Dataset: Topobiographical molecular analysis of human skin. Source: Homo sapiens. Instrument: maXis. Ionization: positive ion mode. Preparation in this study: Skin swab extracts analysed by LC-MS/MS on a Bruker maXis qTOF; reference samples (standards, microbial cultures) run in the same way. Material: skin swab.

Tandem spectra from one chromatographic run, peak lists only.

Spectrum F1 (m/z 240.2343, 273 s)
105.0327, 9%
163.0744, 27%
167.9866, 6%
183.1744, 7%
203.0535, 4%
238.2061, 5%
240.2319, 100%

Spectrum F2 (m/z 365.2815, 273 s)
126.0529, 8%
242.2336, 3%
243.0936, 4%
245.8114, 3%
257.1419, 3%
262.2146, 11%
307.2714, 21%
308.2651, 4%
321.2885, 4%
365.2784, 100%

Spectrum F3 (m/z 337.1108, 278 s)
106.0741, 23%
132.9729, 19%
157.0989, 19%
175.1477, 21%
232.0785, 19%
297.0522, 25%
299.1530, 19%
313.0484, 21%
335.1776, 31%
335.2196, 100%

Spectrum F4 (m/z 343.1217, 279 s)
105.0329, 11%
153.0222, 6%
163.0756, 29%
164.0786, 8%
239.0686, 5%
240.2315, 11%
282.0671, 5%
327.0814, 5%
328.0947, 6%
343.1173, 100%

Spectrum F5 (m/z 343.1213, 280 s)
105.0346, 6%
153.0192, 13%
163.0759, 57%
164.0784, 9%
240.2340, 19%
284.0659, 7%
297.0784, 6%
327.0771, 7%
328.0898, 9%
343.1187, 100%

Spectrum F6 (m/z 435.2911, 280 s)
121.0382, 17%
133.0874, 8%
139.0479, 14%
189.1121, 8%
321.0912, 7%
340.8522, 7%
399.2418, 7%
415.2333, 7%
433.2599, 9%
435.2850, 100%

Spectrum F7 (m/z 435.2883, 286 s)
121.0387, 16%
125.0896, 7%
239.1305, 6%
327.1690, 7%
399.2219, 8%
406.8092, 8%
416.2143, 7%
418.2245, 7%
433.2476, 11%
435.2834, 100%

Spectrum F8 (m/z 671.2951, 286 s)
149.0995, 4%
171.1411, 4%
371.2054, 5%
371.2628, 4%
376.9077, 4%
651.3183, 6%
652.3182, 4%
653.3164, 5%
669.2738, 8%
671.2900, 100%

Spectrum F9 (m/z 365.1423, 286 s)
149.0995, 79%
169.1015, 76%
204.0746, 83%
223.1403, 79%
224.0887, 69%
243.0934, 100%
281.1750, 69%
327.1510, 72%
341.8182, 65%
360.9539, 65%

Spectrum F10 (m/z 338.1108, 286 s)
169.0990, 23%
191.1062, 28%
198.9943, 23%
233.1092, 30%
245.1291, 24%
259.8716, 28%
263.0865, 26%
304.2393, 29%
318.1375, 29%
338.1080, 100%

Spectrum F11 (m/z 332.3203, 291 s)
99.0778, 5%
105.0351, 8%
149.0605, 38%
150.0613, 10%
226.2397, 5%
250.2261, 5%
275.9739, 7%
316.1549, 6%
326.8815, 5%
332.3163, 100%

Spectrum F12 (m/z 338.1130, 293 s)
135.1180, 28%
158.9983, 24%
164.0568, 24%
177.1291, 19%
183.0358, 24%
197.1280, 24%
222.1049, 20%
295.0471, 20%
336.2501, 26%
338.1093, 100%

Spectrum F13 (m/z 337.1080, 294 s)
105.0037, 8%
194.1525, 9%
225.1077, 9%
231.1373, 9%
253.1435, 9%
263.0446, 11%
301.2160, 8%
330.6882, 8%
335.2219, 13%
337.1034, 100%

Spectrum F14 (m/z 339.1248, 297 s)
107.0098, 7%
119.0473, 7%
129.0655, 9%
195.0678, 7%
229.1140, 9%
255.9572, 9%
267.1198, 11%
295.0610, 7%
298.0568, 7%
337.1054, 100%

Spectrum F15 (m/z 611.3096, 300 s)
125.0964, 9%
145.1017, 8%
149.0292, 8%
189.1134, 8%
214.0258, 9%
215.0771, 9%
280.1327, 8%
490.2360, 8%
594.5317, 10%
611.3024, 100%

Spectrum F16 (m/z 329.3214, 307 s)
105.0336, 8%
121.0273, 6%
149.0598, 22%
149.0947, 6%
177.1635, 6%
268.2633, 100%
269.2643, 26%
297.1101, 7%
327.0762, 8%
329.3181, 20%

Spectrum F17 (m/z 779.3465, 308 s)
285.1026, 5%
303.1134, 8%
362.0426, 5%
365.1336, 12%
409.9632, 4%
437.1914, 100%
438.1960, 45%
439.2000, 12%
569.1541, 5%
766.4072, 5%

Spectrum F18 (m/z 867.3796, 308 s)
415.2163, 5%
437.1909, 6%
451.2594, 3%
451.3112, 4%
453.1667, 100%
454.1725, 22%
455.1655, 19%
456.1683, 8%
507.9483, 3%
653.6393, 3%

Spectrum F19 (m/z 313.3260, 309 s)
105.0332, 63%
106.0863, 68%
134.0709, 35%
149.0617, 100%
181.1900, 37%
209.1442, 40%
219.1725, 40%
239.0353, 35%
268.2675, 78%
298.3074, 38%

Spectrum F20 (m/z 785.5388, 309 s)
211.2050, 4%
268.2636, 86%
269.2663, 24%
371.3271, 100%
372.3294, 26%
373.3318, 6%
438.1943, 2%

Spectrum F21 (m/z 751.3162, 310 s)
129.0655, 4%
155.0844, 5%
289.0607, 4%
303.1214, 7%
337.1055, 11%
338.1122, 4%
437.1913, 100%
437.4611, 4%
438.1957, 29%
556.7996, 4%

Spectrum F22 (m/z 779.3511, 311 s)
97.0656, 5%
160.0983, 6%
163.0780, 5%
303.1192, 5%
365.1375, 8%
437.1911, 100%
438.1955, 19%
439.1962, 18%
440.2002, 6%
704.3174, 5%

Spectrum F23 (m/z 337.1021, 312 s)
97.1048, 5%
145.0681, 4%
253.2561, 5%
259.2854, 4%
273.0731, 4%
290.9329, 5%
299.1905, 5%
335.1182, 4%
335.2180, 29%
337.1035, 100%

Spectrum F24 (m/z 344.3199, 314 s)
105.0334, 27%
129.0647, 13%
163.0749, 100%
164.0806, 18%
278.2842, 10%
297.2542, 9%
306.1359, 10%
308.2936, 27%
327.0771, 23%
333.6634, 10%

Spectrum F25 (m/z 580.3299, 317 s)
116.0727, 7%
153.0905, 9%
198.0310, 8%
269.2137, 8%
335.2229, 10%
337.1068, 100%
337.2267, 9%
338.1063, 15%
338.3012, 8%
365.1327, 10%

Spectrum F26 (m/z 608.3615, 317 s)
133.0876, 8%
265.1515, 10%
295.2219, 8%
301.0612, 7%
347.1730, 7%
364.1828, 7%
365.1349, 100%
366.1412, 47%
367.1396, 10%
371.2097, 7%

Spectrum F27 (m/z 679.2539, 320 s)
162.8727, 6%
179.0009, 5%
337.1026, 51%
338.1084, 14%
365.1371, 100%
366.1376, 34%
367.1461, 10%
505.2643, 5%
525.1557, 5%
676.9522, 5%

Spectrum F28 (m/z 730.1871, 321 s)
105.0310, 16%
149.0589, 43%
179.0028, 11%
197.0126, 15%
416.0625, 84%
417.0679, 20%
420.0655, 11%
434.0752, 100%
435.0800, 21%
730.1893, 12%

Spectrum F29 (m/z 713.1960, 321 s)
105.0303, 11%
149.0585, 29%
160.9876, 18%
215.0204, 10%
337.1024, 12%
399.0761, 100%
400.0764, 16%
402.0740, 10%
417.0863, 24%
418.0882, 10%

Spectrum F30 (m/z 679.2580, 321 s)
207.0165, 9%
239.1863, 9%
246.0985, 9%
272.0627, 9%
273.1163, 10%
287.1679, 9%
337.1041, 31%
338.1066, 21%
365.1362, 100%
366.1399, 26%

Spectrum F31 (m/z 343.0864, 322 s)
105.0340, 100%
106.0383, 16%
149.0596, 81%
163.0743, 60%
234.9804, 16%
238.0104, 17%
265.0158, 20%
267.0134, 23%
283.0282, 34%
341.0786, 22%

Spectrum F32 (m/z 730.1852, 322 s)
105.0355, 28%
149.0584, 25%
160.9903, 32%
215.0244, 16%
337.1035, 13%
416.0659, 100%
417.0703, 12%
434.0752, 88%
435.0773, 22%
730.1802, 14%

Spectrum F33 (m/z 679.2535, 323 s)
150.0652, 7%
301.2099, 6%
305.1216, 8%
337.1050, 100%
338.1053, 17%
342.9264, 7%
365.1348, 98%
366.1367, 30%
367.1389, 8%
475.1805, 6%

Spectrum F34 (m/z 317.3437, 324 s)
105.0346, 34%
149.0597, 100%
150.0651, 12%
151.0689, 7%
222.1086, 4%
233.1463, 4%
236.2500, 4%
239.0944, 3%
287.1245, 4%
302.1735, 4%

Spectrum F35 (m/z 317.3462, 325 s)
105.0341, 21%
111.1144, 5%
149.0597, 100%
150.0628, 17%
199.1600, 4%
209.0586, 5%
245.2259, 6%
263.2342, 6%
281.2521, 5%
299.2569, 5%

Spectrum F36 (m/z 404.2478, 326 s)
103.0756, 7%
133.1026, 5%
135.0811, 23%
173.0957, 9%
191.1069, 100%
192.1101, 18%
237.1478, 79%
238.1522, 10%
329.2303, 6%
404.2424, 5%

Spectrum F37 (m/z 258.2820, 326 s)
164.0778, 5%
167.0726, 9%
193.1240, 5%
201.1604, 5%
207.1743, 6%
239.1590, 5%
240.2641, 10%
256.2648, 9%
256.3024, 5%
258.2789, 100%

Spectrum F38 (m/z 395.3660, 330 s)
93.0459, 8%
111.1147, 8%
122.0226, 7%
133.1061, 7%
138.1324, 8%
197.2040, 13%
318.7274, 7%
380.3092, 10%
381.2758, 8%
395.3628, 100%

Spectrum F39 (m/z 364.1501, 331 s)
151.1120, 49%
163.0835, 63%
164.0816, 100%
165.0827, 61%
250.9663, 49%
304.2437, 80%
307.1288, 56%
341.1302, 88%
342.8640, 61%
348.2710, 51%

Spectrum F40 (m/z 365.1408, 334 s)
131.0860, 4%
141.0949, 6%
155.0697, 4%
199.1657, 5%
215.1707, 5%
260.0612, 5%
329.6628, 4%
333.8853, 5%
363.1562, 15%
365.1356, 100%

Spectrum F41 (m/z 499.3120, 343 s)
128.0851, 9%
130.0797, 9%
261.0659, 9%
266.1127, 14%
353.1894, 9%
395.2603, 9%
462.7594, 9%
476.8636, 9%
495.6620, 9%
499.3092, 100%

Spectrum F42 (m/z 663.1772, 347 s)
133.0912, 6%
183.1173, 6%
209.1536, 6%
227.2058, 10%
291.8708, 8%
337.1042, 100%
337.2001, 6%
338.1077, 15%
339.1083, 9%
608.0378, 6%

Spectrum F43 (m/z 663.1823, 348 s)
203.1759, 10%
227.1983, 24%
242.0671, 8%
337.1037, 100%
338.1076, 38%
365.1409, 17%
394.0913, 8%
462.3106, 7%
569.8104, 8%
661.3980, 11%

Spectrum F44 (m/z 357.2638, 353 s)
105.0336, 21%
163.0754, 100%
357.2601, 26%

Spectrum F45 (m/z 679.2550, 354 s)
133.0877, 7%
335.1845, 10%
337.1051, 89%
338.1060, 26%
339.1099, 7%
341.2375, 8%
365.1346, 100%
365.1863, 6%
366.1373, 14%
367.1400, 7%

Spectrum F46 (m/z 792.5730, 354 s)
133.0859, 6%
177.1137, 5%
265.1680, 5%
273.2381, 6%
365.1350, 25%
366.1414, 10%
775.5480, 11%
776.5425, 8%
790.5705, 9%
792.5674, 100%

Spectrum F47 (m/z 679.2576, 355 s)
114.9936, 6%
187.1504, 7%
225.1291, 5%
273.1888, 7%
332.2274, 5%
337.1057, 100%
338.1093, 14%
365.1332, 61%
366.1404, 11%
367.1473, 6%

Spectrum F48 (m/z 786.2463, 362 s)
101.9481, 13%
163.0765, 15%
179.0000, 16%
197.0108, 14%
440.2653, 15%
444.0961, 96%
445.0996, 26%
462.1065, 100%
463.1110, 20%
786.2404, 26%

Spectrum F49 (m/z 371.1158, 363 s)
105.0344, 47%
163.0754, 100%
164.0802, 16%
310.0867, 9%
312.0647, 8%
357.0400, 7%
368.1385, 10%
369.1448, 9%
369.3683, 8%
371.1129, 61%

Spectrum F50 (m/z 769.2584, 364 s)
105.0322, 21%
163.0755, 16%
178.9984, 11%
197.0143, 14%
215.0210, 10%
277.0769, 9%
427.1069, 100%
428.1121, 42%
429.1115, 11%
445.1150, 23%

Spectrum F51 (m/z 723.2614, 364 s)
355.7384, 3%
365.1280, 4%
380.2780, 3%
381.1102, 100%
381.7644, 3%
382.1122, 25%
383.1082, 12%
384.1129, 3%
414.0723, 3%
493.0008, 3%

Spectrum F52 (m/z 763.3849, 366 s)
146.9831, 5%
221.0529, 6%
321.1435, 4%
365.1345, 27%
366.1424, 5%
421.2317, 100%
422.2370, 19%
423.2390, 5%
436.0952, 4%
437.0897, 4%

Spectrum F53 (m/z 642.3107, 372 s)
91.0543, 9%
92.0560, 10%
149.0233, 29%
150.0273, 7%
205.0875, 17%
206.0913, 12%
239.0678, 8%
313.1435, 53%
314.1489, 12%
335.1258, 100%

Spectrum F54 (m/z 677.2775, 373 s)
166.0625, 4%
175.0350, 4%
306.9094, 4%
337.1035, 15%
338.0980, 5%
365.1350, 100%
366.1377, 26%
367.1451, 4%
674.4973, 8%
675.4610, 5%

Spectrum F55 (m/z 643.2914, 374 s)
141.1160, 6%
265.1617, 7%
315.6858, 9%
353.1709, 8%
365.1352, 100%
366.1397, 31%
367.1389, 7%
367.1877, 6%
398.9173, 7%
640.3747, 7%

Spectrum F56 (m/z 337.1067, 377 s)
151.0997, 10%
155.1095, 6%
215.0222, 6%
240.1007, 7%
251.0892, 7%
279.2489, 7%
335.1266, 4%
335.1802, 13%
337.1050, 100%

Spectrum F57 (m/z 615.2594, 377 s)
141.1136, 10%
227.2005, 65%
297.2138, 10%
301.1405, 18%
335.1312, 22%
336.1054, 11%
337.1058, 100%
338.1092, 32%
597.4283, 21%
613.3759, 10%

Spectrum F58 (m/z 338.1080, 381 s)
142.9392, 29%
298.0473, 29%
320.2697, 30%
336.2039, 36%
338.1057, 100%

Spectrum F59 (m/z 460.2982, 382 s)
121.0626, 9%
133.0847, 9%
169.1899, 9%
195.1186, 22%
315.1762, 12%
316.1678, 15%
363.3091, 100%
364.3171, 36%
380.3260, 8%
458.3477, 9%

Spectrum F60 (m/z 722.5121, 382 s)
113.9704, 10%
177.1148, 14%
365.1390, 18%
379.1477, 22%
380.1580, 15%
614.0575, 8%
705.4719, 22%
706.4775, 10%
720.1145, 8%
722.5043, 100%

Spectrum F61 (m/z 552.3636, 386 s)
124.0758, 20%
184.9646, 25%
199.0917, 29%
205.1358, 23%
257.1838, 21%
323.2402, 25%
371.1564, 23%
465.2495, 34%
538.0089, 24%
552.3569, 100%

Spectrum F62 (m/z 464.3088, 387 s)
155.1788, 12%
220.9633, 10%
237.8079, 11%
303.1834, 10%
335.1183, 11%
422.1339, 10%
439.2604, 11%
444.3309, 11%
461.2937, 12%
464.3048, 100%

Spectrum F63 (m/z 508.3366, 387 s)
112.0850, 5%
381.1814, 9%
408.3446, 7%
425.3629, 8%
429.3192, 71%
430.3239, 32%
487.0990, 6%
506.3060, 8%
506.3753, 6%
508.3311, 100%

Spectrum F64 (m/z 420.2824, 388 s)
105.0339, 18%
124.0848, 15%
144.1004, 12%
163.0753, 44%
223.1261, 15%
285.6979, 12%
368.0035, 14%
381.1396, 14%
407.3320, 13%
420.2787, 100%

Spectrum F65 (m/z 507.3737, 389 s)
133.0880, 39%
177.1106, 38%
414.7559, 35%
429.3167, 59%
482.2537, 30%
485.8230, 35%
498.8562, 100%
499.3607, 41%
499.8488, 44%
501.3370, 43%

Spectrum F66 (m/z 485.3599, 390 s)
177.1080, 16%
392.7506, 19%
476.8435, 100%
477.3451, 57%
477.8468, 20%
479.3187, 30%
482.4051, 24%
483.4142, 16%
483.8554, 18%
485.3530, 91%

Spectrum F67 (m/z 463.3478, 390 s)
177.1164, 21%
362.2228, 23%
370.7300, 22%
373.2098, 19%
454.8312, 100%
455.3325, 52%
457.3055, 22%
457.8053, 25%
461.8392, 17%
463.3453, 31%

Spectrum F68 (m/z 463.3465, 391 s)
133.0837, 20%
221.1346, 17%
362.2162, 25%
454.8275, 100%
455.3307, 49%
455.8288, 55%
457.3070, 54%
457.8130, 33%
461.8343, 16%
463.3437, 73%

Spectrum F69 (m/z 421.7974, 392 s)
133.0853, 41%
221.1382, 25%
232.1295, 29%
410.8041, 36%
411.3008, 56%
413.2792, 100%
413.7823, 56%
419.2754, 43%
420.2780, 41%
421.7943, 55%

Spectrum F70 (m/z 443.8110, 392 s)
133.0887, 38%
177.1111, 46%
340.2014, 48%
351.2027, 78%
432.8182, 84%
433.8156, 56%
435.2944, 100%
435.7940, 62%
437.2252, 42%
443.8049, 38%

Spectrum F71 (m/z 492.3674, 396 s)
105.0672, 9%
384.2316, 21%
392.7520, 21%
393.7567, 17%
483.8470, 52%
484.3542, 27%
486.3271, 25%
486.8418, 12%
487.3257, 16%
492.3655, 100%

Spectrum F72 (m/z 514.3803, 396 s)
133.0868, 10%
230.1536, 7%
495.3893, 29%
505.8642, 32%
506.3604, 14%
506.8541, 9%
508.3415, 21%
508.8480, 7%
512.4148, 100%
514.3796, 49%

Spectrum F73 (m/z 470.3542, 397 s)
370.7329, 22%
373.2135, 19%
451.3622, 71%
452.3641, 25%
461.8369, 46%
462.3449, 21%
464.3128, 30%
464.8167, 23%
468.3898, 100%
470.3554, 34%

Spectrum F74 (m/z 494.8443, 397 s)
133.0852, 31%
177.1133, 39%
221.1387, 33%
265.1642, 34%
327.2034, 59%
451.3611, 28%
483.8520, 87%
486.3323, 52%
492.3643, 100%
492.8638, 63%

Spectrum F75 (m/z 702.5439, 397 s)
133.0849, 8%
233.0769, 5%
265.1640, 5%
315.2898, 7%
320.9069, 5%
365.1411, 14%
503.3043, 14%
605.4124, 9%
685.5082, 16%
702.5345, 100%

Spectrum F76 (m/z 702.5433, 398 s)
165.0826, 5%
183.2112, 8%
261.1687, 5%
425.2564, 6%
641.4986, 5%
652.3301, 5%
661.8757, 5%
685.5138, 17%
686.5214, 11%
702.5361, 100%

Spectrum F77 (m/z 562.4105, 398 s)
103.0392, 77%
210.1234, 87%
232.1334, 80%
318.2093, 77%
389.2712, 80%
508.4829, 87%
513.6066, 80%
543.3963, 100%
560.3580, 77%
560.4054, 90%

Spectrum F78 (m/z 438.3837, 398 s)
117.0894, 11%
133.0846, 39%
177.1147, 18%
180.0095, 10%
239.1484, 47%
294.2119, 9%
421.3511, 100%
422.3545, 23%
423.3583, 11%
438.3810, 10%

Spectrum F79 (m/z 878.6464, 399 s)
133.0840, 7%
215.0630, 7%
352.1738, 6%
399.8031, 6%
490.6772, 6%
655.9964, 7%
711.0148, 6%
776.5643, 7%
782.5193, 7%
878.6383, 100%

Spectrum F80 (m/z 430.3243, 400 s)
102.0667, 45%
122.0599, 27%
133.0805, 25%
152.1009, 27%
188.0981, 23%
225.0784, 27%
281.1924, 27%
427.3801, 24%
428.2628, 62%
430.3261, 100%

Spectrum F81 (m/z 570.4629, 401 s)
133.0871, 10%
177.1141, 6%
184.2083, 6%
371.2263, 19%
372.2348, 10%
527.9799, 6%
553.4335, 45%
554.4308, 31%
555.4197, 10%
570.4570, 100%

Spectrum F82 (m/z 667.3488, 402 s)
164.0776, 8%
221.1376, 8%
325.1955, 58%
326.2004, 17%
365.1339, 100%
366.1384, 13%
367.1504, 8%
663.4614, 50%
664.4686, 67%
665.4689, 25%

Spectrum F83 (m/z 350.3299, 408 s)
133.0872, 11%
151.0970, 100%
152.0964, 9%
158.9611, 4%
183.2109, 5%
195.1320, 5%
227.0722, 5%
318.2020, 4%
333.2992, 25%
334.2993, 5%

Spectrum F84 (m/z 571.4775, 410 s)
133.0873, 22%
177.1134, 15%
183.2087, 20%
221.1335, 20%
265.1657, 15%
309.1912, 15%
371.2267, 79%
372.2328, 21%
553.4294, 100%
554.4355, 24%

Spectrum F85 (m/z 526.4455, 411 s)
133.0860, 29%
177.1138, 21%
183.2134, 10%
221.1358, 13%
283.1748, 14%
327.2015, 81%
328.2027, 17%
509.4026, 100%
510.4128, 43%
511.4081, 14%

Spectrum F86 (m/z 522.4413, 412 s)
145.1220, 25%
177.1104, 11%
183.2083, 28%
271.2591, 14%
283.1761, 21%
327.2003, 47%
342.8894, 13%
365.1291, 12%
450.1650, 10%
509.4044, 100%

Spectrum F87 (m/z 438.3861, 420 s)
133.0862, 40%
151.0965, 10%
177.1110, 12%
239.1502, 56%
271.2645, 15%
315.2973, 8%
420.2526, 7%
421.3511, 100%
422.3548, 33%
423.3649, 9%

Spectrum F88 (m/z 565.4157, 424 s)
102.0693, 12%
133.0870, 17%
276.1607, 11%
333.1808, 12%
371.7961, 11%
556.8978, 43%
557.4101, 13%
557.9134, 11%
559.8748, 15%
565.4116, 100%

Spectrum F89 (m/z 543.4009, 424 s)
133.0879, 12%
177.1109, 13%
369.7670, 8%
494.8455, 12%
497.3121, 14%
534.8852, 15%
535.3826, 11%
535.8799, 18%
537.3572, 11%
543.4014, 100%

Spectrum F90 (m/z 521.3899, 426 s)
421.2462, 9%
475.3063, 14%
480.2008, 10%
512.8712, 25%
513.3679, 24%
513.8654, 13%
515.3488, 32%
515.8533, 15%
516.3724, 12%
521.3845, 100%

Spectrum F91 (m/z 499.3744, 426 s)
133.0855, 18%
177.1165, 12%
265.1674, 11%
482.3478, 14%
490.8620, 82%
491.3588, 57%
492.3679, 14%
493.3339, 47%
493.8315, 18%
499.3743, 100%

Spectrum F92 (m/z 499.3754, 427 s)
109.1036, 13%
177.0925, 10%
490.8606, 71%
491.3591, 57%
491.8632, 28%
493.3322, 40%
493.8299, 15%
497.3682, 10%
497.4286, 12%
499.3721, 100%

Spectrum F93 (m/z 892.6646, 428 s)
133.0875, 10%
197.2346, 5%
221.1375, 5%
299.2084, 6%
396.8112, 6%
427.2268, 5%
712.7439, 5%
813.6010, 5%
875.6285, 14%
892.6588, 100%

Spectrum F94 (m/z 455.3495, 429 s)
133.0865, 18%
348.7183, 30%
351.7014, 19%
438.8141, 20%
446.8293, 100%
447.3332, 32%
447.8303, 32%
448.8206, 18%
449.3093, 58%
455.3478, 97%

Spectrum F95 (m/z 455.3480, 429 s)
133.0888, 14%
351.1979, 19%
351.6964, 17%
438.3172, 16%
446.8343, 84%
447.3332, 49%
447.8316, 32%
449.3113, 100%
449.8202, 24%
455.3491, 71%

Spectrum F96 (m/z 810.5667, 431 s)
133.0901, 12%
222.1205, 11%
235.0202, 11%
265.1456, 11%
397.2078, 12%
482.8392, 15%
773.2996, 12%
806.6047, 29%
807.5112, 13%
810.5618, 100%

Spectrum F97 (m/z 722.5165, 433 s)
238.1483, 10%
274.2018, 9%
296.8538, 10%
453.7917, 9%
468.8997, 9%
603.2956, 9%
604.3948, 9%
718.5488, 12%
720.5944, 9%
722.5112, 100%

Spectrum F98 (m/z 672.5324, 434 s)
133.0846, 7%
134.0895, 3%
177.1106, 4%
221.1375, 3%
265.1663, 3%
285.2803, 4%
415.2597, 3%
655.4961, 25%
656.5015, 11%
672.5255, 100%

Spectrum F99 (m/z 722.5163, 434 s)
156.0865, 9%
222.1291, 7%
341.9660, 11%
355.2435, 9%
572.2899, 7%
713.3649, 7%
718.5681, 9%
719.5593, 13%
719.8686, 7%
722.5095, 100%

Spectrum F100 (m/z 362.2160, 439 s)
105.0333, 50%
133.0852, 15%
163.0730, 100%
204.0786, 20%
232.0722, 17%
233.0778, 15%
243.1008, 13%
250.0859, 26%
312.0466, 16%
360.3518, 13%
